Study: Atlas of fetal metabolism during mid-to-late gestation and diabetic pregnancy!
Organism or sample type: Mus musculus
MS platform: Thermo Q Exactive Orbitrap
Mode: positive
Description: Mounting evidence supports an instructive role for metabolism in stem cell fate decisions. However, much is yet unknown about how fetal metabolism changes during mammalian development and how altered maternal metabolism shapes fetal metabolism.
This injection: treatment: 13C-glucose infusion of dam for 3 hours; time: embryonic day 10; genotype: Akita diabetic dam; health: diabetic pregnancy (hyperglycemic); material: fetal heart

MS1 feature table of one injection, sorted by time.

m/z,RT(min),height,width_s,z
118.1024,4.84,2.0e5,29,-
118.0810,4.84,1.9e5,25,-
118.0923,4.84,1.4e5,32,-
204.1599,4.84,8.3e4,22,-
222.1077,4.84,8.1e4,32,-
132.1232,4.84,8.0e4,35,-
128.0709,4.84,5.6e4,38,-
233.1134,4.84,5.4e4,28,-
248.1621,4.84,4.7e4,32,-
676.2085,4.84,4.5e4,35,1
323.1385,4.84,3.4e4,19,-
164.0920,4.89,1.1e5,51,-
127.0616,4.89,7.4e4,35,-
150.0504,4.89,5.4e4,19,-
204.1448,4.89,5.0e4,44,-
248.1362,4.89,4.9e4,29,-
248.1906,4.89,4.8e4,25,-
286.0969,4.89,4.5e4,26,-
248.1058,4.89,4.4e4,22,-
216.0866,4.89,4.1e4,25,-
210.0796,4.89,3.4e4,41,-
248.0468,4.89,3.2e4,32,-
184.0641,4.89,2.9e4,26,-
320.1817,4.89,2.6e4,13,-
202.1189,4.89,2.4e4,32,-
413.1413,4.89,2.4e4,22,-
135.0669,4.89,2.3e4,175,-
248.2537,4.89,2.3e4,32,-
302.1209,4.89,2.3e4,19,-
176.1396,4.89,1.8e4,16,-
117.0663,4.89,1.4e4,41,-
130.0501,4.95,2.7e5,35,-
269.0881,4.95,2.4e5,32,1
119.0837,4.95,2.2e5,29,1
286.1593,4.95,1.5e5,29,-
204.1351,4.95,1.5e5,41,-
150.0377,4.95,1.4e5,19,-
150.0778,4.95,1.3e5,16,-
127.0731,4.95,1.2e5,26,-
193.0950,4.95,1.2e5,86,-
262.1287,4.95,1.2e5,32,1
132.1082,4.95,1.2e5,48,-
150.1067,4.95,1.1e5,16,-
118.0936,4.95,1.1e5,29,-
150.0533,4.95,1.1e5,32,-
150.0520,4.95,1.0e5,26,-
174.0763,4.95,9.7e4,45,-
118.0756,4.95,8.4e4,32,-
172.0403,4.95,6.2e4,16,-
235.1653,4.95,6.0e4,22,-
150.0832,4.95,6.0e4,16,-
283.1493,4.95,5.7e4,35,-
151.0558,4.95,5.6e4,32,-
209.0688,4.95,5.4e4,79,-
388.1899,4.95,4.7e4,29,-
102.0555,4.95,4.6e4,41,-
268.1485,4.95,3.9e4,29,-
445.1649,4.95,3.7e4,86,-
174.1490,4.95,3.3e4,29,-
220.1546,4.95,3.2e4,29,-
153.0683,4.95,3.1e4,29,-
414.1304,4.95,3.0e4,16,-
368.1485,4.95,3.0e4,13,-
101.0715,4.95,2.9e4,140,-
184.0607,4.95,2.8e4,76,-
400.1827,4.95,2.8e4,29,-
338.1376,4.95,2.7e4,16,-
177.0862,4.95,2.7e4,32,-
418.1389,4.95,2.6e4,26,-
285.1556,4.95,2.6e4,22,-
249.1466,4.95,2.4e4,32,-
747.2709,4.95,2.2e4,35,-
171.0766,4.95,2.1e4,16,-
178.0357,4.95,2.0e4,57,-
190.0612,4.95,1.8e4,22,-
361.1462,5.00,2.4e5,32,1
154.0724,5.00,2.2e5,32,-
104.0534,5.00,2.0e5,29,-
118.0958,5.00,1.3e5,22,-
151.0581,5.00,1.2e5,26,-
140.0344,5.00,1.2e5,41,-
176.1283,5.00,8.7e4,38,-
392.1484,5.00,5.8e4,38,-
159.0766,5.00,4.5e4,38,-
164.0567,5.00,2.6e4,26,-
198.1240,5.00,1.9e4,64,-
129.0662,5.00,1.8e4,48,-
272.0982,5.00,1.5e4,19,-
189.0872,5.06,2.6e5,32,-
118.0788,5.06,1.2e5,29,-
187.1080,5.06,1.1e5,32,-
150.0087,5.06,1.0e5,29,-
291.0700,5.06,7.2e4,32,-
150.0669,5.06,5.3e4,26,-
491.2535,5.06,4.4e4,22,-
307.0439,5.06,3.6e4,26,-
140.0456,5.06,3.4e4,42,-
416.0281,5.06,2.6e4,51,-
211.0691,5.06,2.5e4,23,-
765.2262,5.06,2.3e4,23,-
260.1494,5.06,2.2e4,35,-
228.0358,5.06,2.1e4,19,-
420.1439,5.06,1.8e4,23,-
227.0792,5.11,2.5e5,19,1
243.0533,5.11,1.2e5,19,-
400.2443,5.11,8.7e4,311,-
162.1126,5.11,6.7e4,41,-
150.0328,5.11,4.7e4,22,-
473.1783,5.11,3.8e4,23,-
150.0464,5.11,3.5e4,26,-
375.2026,5.11,3.3e4,16,-
205.0866,5.11,3.1e4,101,-
316.1620,5.11,3.0e4,67,-
170.0425,5.11,2.9e4,23,-
354.1483,5.11,2.6e4,13,-
319.1152,5.11,2.5e4,26,-
146.1653,5.11,2.4e4,32,-
434.0386,5.11,2.2e4,38,-
236.1129,5.11,2.1e4,45,-
127.0504,5.11,2.0e4,16,-
194.0225,5.11,2.0e4,19,-
178.0713,5.11,1.5e4,19,-
141.0296,5.16,2.4e5,32,-
409.1871,5.16,1.3e5,19,1
150.1080,5.16,9.9e4,26,-
146.0603,5.16,9.4e4,29,-
144.0809,5.16,6.2e4,29,-
159.0919,5.16,3.4e4,29,-
133.0722,5.16,2.7e4,22,-
172.0606,5.16,2.4e4,29,-
249.0611,5.16,2.4e4,13,-
367.1502,5.16,2.3e4,32,-
191.1028,5.16,2.0e4,32,-
274.1761,5.16,1.7e4,23,-
154.0612,5.16,1.6e4,19,-
150.0106,5.22,1.0e5,23,-
119.0165,5.22,8.2e4,26,-
217.1185,5.22,7.8e4,38,-
218.1025,5.22,7.4e4,38,-
136.0429,5.22,7.2e4,26,-
106.0504,5.22,5.3e4,26,-
150.0396,5.22,5.2e4,29,-
227.0640,5.22,4.6e4,19,-
150.0797,5.22,3.6e4,23,-
173.1287,5.22,3.5e4,76,-
354.1330,5.22,2.0e4,13,-
199.1696,5.22,1.7e4,29,-
155.0758,5.22,1.6e4,23,-
132.0658,5.27,2.1e5,32,1
416.1852,5.27,1.9e5,29,1
201.0871,5.27,7.5e4,32,-
170.0602,5.27,2.3e4,26,-
113.0463,5.27,1.8e4,19,-
315.1585,5.32,2.5e5,73,-
114.0554,5.32,2.2e5,32,-
212.1369,5.32,6.5e4,44,-
339.0589,5.32,5.8e4,29,-
428.0808,5.32,4.1e4,13,-
275.1026,5.32,3.3e4,25,-
616.0728,5.32,2.3e4,38,-
260.9903,5.32,2.1e4,31,-
173.0423,5.32,1.9e4,19,-
266.0748,5.32,1.8e4,29,-
332.1854,5.32,1.6e4,22,-
187.0369,5.32,1.4e4,22,-
194.0485,5.38,2.8e5,35,1
261.1446,5.38,1.9e5,32,1
213.1235,5.38,1.8e5,79,1
205.0823,5.38,1.6e5,32,-
301.0116,5.38,8.5e4,35,-
212.0110,5.38,7.4e4,16,-
390.1331,5.38,7.0e4,25,-
232.0947,5.38,6.4e4,19,-
184.0719,5.38,6.0e4,25,-
455.1807,5.38,5.6e4,29,-
339.0954,5.38,4.4e4,16,-
217.0683,5.38,4.2e4,22,-
130.1593,5.38,3.9e4,38,-
838.2037,5.38,3.6e4,28,1
287.0157,5.38,3.6e4,25,-
512.0995,5.38,3.6e4,28,-
400.0296,5.38,2.5e4,22,-
193.1339,5.38,2.3e4,184,-
142.0501,5.38,2.0e4,38,-
247.1030,5.38,1.8e4,19,-
186.0763,5.38,1.8e4,38,-
236.1496,5.38,1.7e4,19,-
310.1494,5.38,1.7e4,22,-
185.0560,5.38,1.7e4,16,-
201.1125,5.38,1.6e4,32,-
141.1136,5.38,1.6e4,54,-
231.1233,5.38,1.6e4,38,-
227.1142,5.38,1.5e4,29,-
183.1019,5.38,1.3e4,19,-
258.1199,5.43,2.5e5,29,1
444.1379,5.43,2.4e5,22,1
371.1580,5.43,2.0e5,25,1
279.0298,5.43,1.9e5,25,-
239.0083,5.43,1.6e5,28,-
295.1291,5.43,1.3e5,25,-
166.1076,5.43,1.3e5,28,-
231.0977,5.43,1.1e5,25,-
222.0974,5.43,9.6e4,32,-
119.0707,5.43,8.3e4,25,-
167.0454,5.43,8.2e4,45,-
501.0571,5.43,8.2e4,25,-
322.0527,5.43,8.1e4,19,-
245.0163,5.43,7.7e4,47,-
327.0080,5.43,7.6e4,44,-
409.0832,5.43,7.4e4,19,-
212.1121,5.43,7.1e4,32,-
412.1403,5.43,6.3e4,25,-
160.0607,5.43,5.8e4,29,-
527.0533,5.43,5.1e4,28,-
246.1103,5.43,5.1e4,13,-
418.1644,5.43,5.0e4,25,-
116.1439,5.43,4.5e4,29,-
382.0930,5.43,4.4e4,22,-
450.0966,5.43,4.1e4,28,-
634.1681,5.43,4.0e4,16,-
82.9894,5.43,3.9e4,19,-
538.0962,5.43,3.9e4,35,-
308.0913,5.43,3.7e4,32,-
469.0501,5.43,3.3e4,16,-
406.1821,5.43,3.3e4,47,-
487.0604,5.43,3.2e4,13,-
430.0685,5.43,2.9e4,22,-
443.0541,5.43,2.8e4,13,-
408.0880,5.43,2.6e4,19,-
165.0314,5.43,2.6e4,25,-
197.0589,5.43,2.1e4,29,-
587.0192,5.43,2.0e4,25,-
274.1069,5.43,2.0e4,22,-
461.1894,5.43,2.0e4,16,-
320.1107,5.43,1.9e4,16,-
326.0118,5.43,1.9e4,35,-
605.0302,5.43,1.9e4,25,-
178.1076,5.43,1.8e4,54,-
185.1652,5.43,1.8e4,19,-
421.2005,5.43,1.7e4,38,-
182.1026,5.43,1.6e4,35,-
171.1381,5.43,1.3e4,38,-
342.9822,5.43,1.2e4,16,-
348.1420,5.48,2.1e5,19,1
282.1198,5.48,1.4e5,25,-
212.1058,5.48,1.3e5,48,-
445.0613,5.48,1.2e5,31,-
645.1071,5.48,1.2e5,25,-
431.0652,5.48,1.0e5,22,1
215.0944,5.48,7.1e4,48,-
212.1755,5.48,6.9e4,60,-
631.1108,5.48,6.3e4,22,-
201.0624,5.48,6.1e4,25,-
439.0541,5.48,4.9e4,22,-
509.0427,5.48,4.8e4,22,-
101.0603,5.48,4.7e4,28,-
656.1491,5.48,4.4e4,31,-
212.1174,5.48,4.3e4,35,-
129.1026,5.48,4.3e4,28,-
201.1258,5.48,3.6e4,28,-
653.0924,5.48,3.1e4,25,-
359.1848,5.48,2.9e4,19,-
639.0908,5.48,2.8e4,19,-
667.0879,5.48,2.7e4,25,-
180.0869,5.48,2.6e4,32,-
461.0350,5.48,2.2e4,25,-
265.1392,5.48,2.2e4,22,-
201.0341,5.48,2.0e4,16,-
365.2070,5.48,1.9e4,41,-
215.1028,5.48,1.9e4,34,-
232.1182,5.48,1.8e4,44,-
217.0822,5.48,1.6e4,19,-
201.1599,5.48,1.6e4,16,-
231.1166,5.48,1.5e4,22,-
396.1088,5.53,2.1e5,19,1
529.2197,5.53,8.8e4,16,-
526.1621,5.53,8.3e4,16,-
623.1245,5.53,6.9e4,22,-
518.1768,5.53,5.9e4,16,-
212.0745,5.53,5.7e4,50,-
201.1291,5.53,5.5e4,28,-
500.0825,5.53,5.3e4,19,-
238.1074,5.53,4.1e4,54,-
420.1978,5.53,3.3e4,70,-
312.1655,5.53,3.2e4,13,-
322.1613,5.53,3.2e4,16,-
348.2021,5.53,3.0e4,16,-
604.1399,5.53,3.0e4,13,-
642.1529,5.53,2.8e4,16,-
196.0971,5.53,2.8e4,28,-
160.9667,5.53,2.2e4,16,-
230.1026,5.53,2.1e4,28,-
512.1468,5.53,1.8e4,12,-
121.0399,5.53,1.8e4,22,-
168.1232,5.53,1.7e4,35,-
430.2553,5.53,1.4e4,13,-
118.1010,5.59,1.7e5,25,-
212.0868,5.59,1.5e5,28,-
356.2181,5.59,1.4e5,19,1
422.1051,5.59,1.3e5,19,-
212.1298,5.59,1.2e5,47,-
224.1130,5.59,9.6e4,31,-
816.2223,5.59,5.3e4,25,1
212.0816,5.59,5.3e4,63,-
421.1088,5.59,3.8e4,19,-
339.1764,5.59,3.5e4,19,-
266.1236,5.59,3.4e4,32,-
155.0565,5.59,3.0e4,22,-
134.0814,5.59,2.6e4,44,-
261.0863,5.59,2.3e4,28,-
296.1326,5.59,2.2e4,25,-
201.0121,5.59,1.9e4,22,-
207.0976,5.59,1.9e4,51,-
145.0973,5.59,1.7e4,41,-
79.0219,5.64,2.9e5,16,-
278.1236,5.64,2.3e5,22,1
282.0833,5.64,1.8e5,25,1
175.0716,5.64,1.7e5,22,-
118.0824,5.64,1.6e5,22,-
212.0847,5.64,1.6e5,57,-
118.1198,5.64,1.5e5,16,-
352.1713,5.64,1.3e5,19,1
212.0618,5.64,1.3e5,60,-
269.1357,5.64,1.0e5,16,-
341.1741,5.64,1.0e5,22,-
212.0141,5.64,9.4e4,25,-
212.1264,5.64,8.8e4,50,-
235.0926,5.64,7.3e4,22,-
284.1434,5.64,7.2e4,22,-
617.1799,5.64,5.8e4,109,-
306.1911,5.64,5.6e4,16,-
189.1125,5.64,4.7e4,25,-
292.1506,5.64,4.3e4,19,-
158.0450,5.64,3.7e4,19,-
212.0504,5.64,3.6e4,51,-
281.1342,5.64,3.5e4,19,-
404.9853,5.64,3.4e4,38,-
260.1130,5.64,3.2e4,19,-
500.2974,5.64,3.0e4,16,-
212.0786,5.64,2.7e4,60,-
84.0815,5.64,2.7e4,47,-
167.1545,5.64,2.7e4,25,-
252.1189,5.64,2.6e4,13,-
320.1704,5.64,2.5e4,25,-
318.0684,5.64,2.4e4,16,-
238.1286,5.64,2.3e4,41,-
255.1203,5.64,2.1e4,12,-
238.0747,5.64,2.0e4,13,-
226.1076,5.64,1.7e4,25,-
153.0539,5.64,1.7e4,12,-
467.0433,5.64,1.6e4,38,-
81.0177,5.64,1.4e4,25,-
188.0919,5.69,2.7e5,28,1
118.0729,5.69,2.1e5,19,-
118.0819,5.69,1.6e5,22,-
358.1067,5.69,1.5e5,31,1
206.1389,5.69,1.4e5,25,-
118.1028,5.69,1.3e5,19,-
210.0433,5.69,1.0e5,25,-
100.0399,5.69,6.9e4,35,-
733.2552,5.69,5.6e4,25,-
155.0105,5.69,5.4e4,28,-
272.0893,5.69,4.9e4,16,-
117.0666,5.69,4.6e4,28,-
212.1088,5.69,3.8e4,38,-
235.1289,5.69,3.4e4,12,-
422.1827,5.69,2.6e4,38,-
103.0508,5.69,2.0e4,12,-
327.1219,5.69,2.0e4,16,-
150.1127,5.69,1.7e4,19,-
228.2324,5.69,1.6e4,51,-
70.0659,5.74,3.0e5,9,-
118.0503,5.74,1.2e5,25,-
118.0832,5.74,1.1e5,25,-
118.1040,5.74,8.1e4,16,-
257.0744,5.74,4.7e4,31,-
380.1283,5.74,3.7e4,28,-
216.1233,5.74,3.6e4,31,-
172.0370,5.74,2.8e4,19,-
74.0972,5.74,1.8e4,28,-
350.1556,5.79,7.7e4,18,-
394.0929,5.79,5.4e4,12,-
270.0738,5.79,4.4e4,28,-
420.0893,5.79,3.7e4,18,-
337.1603,5.79,3.6e4,22,-
192.1232,5.79,2.9e4,34,-
359.1558,5.79,2.3e4,15,-
267.1200,5.85,2.3e5,18,1
379.1366,5.85,1.5e5,31,1
113.1081,5.85,7.7e4,22,-
127.0505,5.85,4.4e4,25,-
589.2206,5.85,3.3e4,22,-
174.1490,5.85,2.5e4,22,-
273.0484,5.85,2.4e4,19,-
245.1496,5.85,2.4e4,18,-
400.1150,5.90,2.1e5,25,1
482.1549,5.90,1.2e5,22,1
354.2023,5.90,1.2e5,35,1
194.1025,5.90,1.1e5,31,-
309.1477,5.90,7.9e4,32,-
